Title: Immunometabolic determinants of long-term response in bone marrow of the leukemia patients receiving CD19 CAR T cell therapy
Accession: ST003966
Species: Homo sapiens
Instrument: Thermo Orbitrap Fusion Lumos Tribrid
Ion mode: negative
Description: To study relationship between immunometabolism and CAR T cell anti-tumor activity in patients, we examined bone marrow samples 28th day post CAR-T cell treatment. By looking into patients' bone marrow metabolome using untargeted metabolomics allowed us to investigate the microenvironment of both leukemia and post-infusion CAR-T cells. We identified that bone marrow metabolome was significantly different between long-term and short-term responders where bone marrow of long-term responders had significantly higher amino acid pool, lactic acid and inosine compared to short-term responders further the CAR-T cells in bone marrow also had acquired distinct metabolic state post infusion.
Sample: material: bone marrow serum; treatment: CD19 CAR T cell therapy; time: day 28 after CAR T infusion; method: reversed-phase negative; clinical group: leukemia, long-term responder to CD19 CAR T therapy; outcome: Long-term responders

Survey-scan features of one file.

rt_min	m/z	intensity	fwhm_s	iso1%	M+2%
7.10	122.084	1.9e5	331	-	-
7.10	164.997	1.9e5	14	-	-
7.10	152.979	1.8e5	3	-	-
7.11	115.921	3.7e5	51	-	-
7.11	721.231	3.4e5	3	81	-
7.11	749.717	2.8e5	4	127	-
7.11	212.998	2.2e5	17	-	-
7.11	236.999	2.1e5	16	-	-
7.11	745.211	2.0e5	3	-	-
7.11	345.155	2.0e5	4	-	-
7.11	254.990	1.7e5	14	-	-
7.11	347.017	1.7e5	5	-	-
7.11	259.119	1.6e5	24	-	-
7.11	271.119	1.5e5	17	-	-
7.12	381.076	2.7e5	3	-	-
7.12	154.974	2.1e5	91	-	-
7.12	197.082	1.6e5	2	-	-
7.13	568.714	1.5e5	2	-	-
7.14	144.923	2.4e5	40	-	-
7.14	748.233	2.2e5	6	-	-
7.15	180.973	6.0e5	188	-	-
7.15	730.236	4.6e5	2	76	-
7.15	720.248	4.5e5	2	-	-
7.15	178.295	3.3e5	5	-	-
7.15	219.845	3.3e5	9	-	-
7.15	699.771	2.2e5	2	-	-
7.15	697.840	2.2e5	3	-	-
7.15	231.124	2.1e5	3	-	-
7.15	230.956	2.0e5	81	-	-
7.15	729.730	1.9e5	2	-	-
7.15	746.204	1.6e5	2	-	-
7.15	246.075	1.6e5	9	-	-
7.15	710.258	1.5e5	2	-	-
7.16	485.167	1.1e6	2	21	-
7.18	273.124	6.5e5	4	11	-
7.18	255.114	5.2e5	4	-	-
7.19	203.002	5.6e5	4	-	-
7.19	215.868	1.9e5	7	-	-
7.20	245.049	8.1e5	4	-	-
7.20	604.233	5.9e5	2	68	-
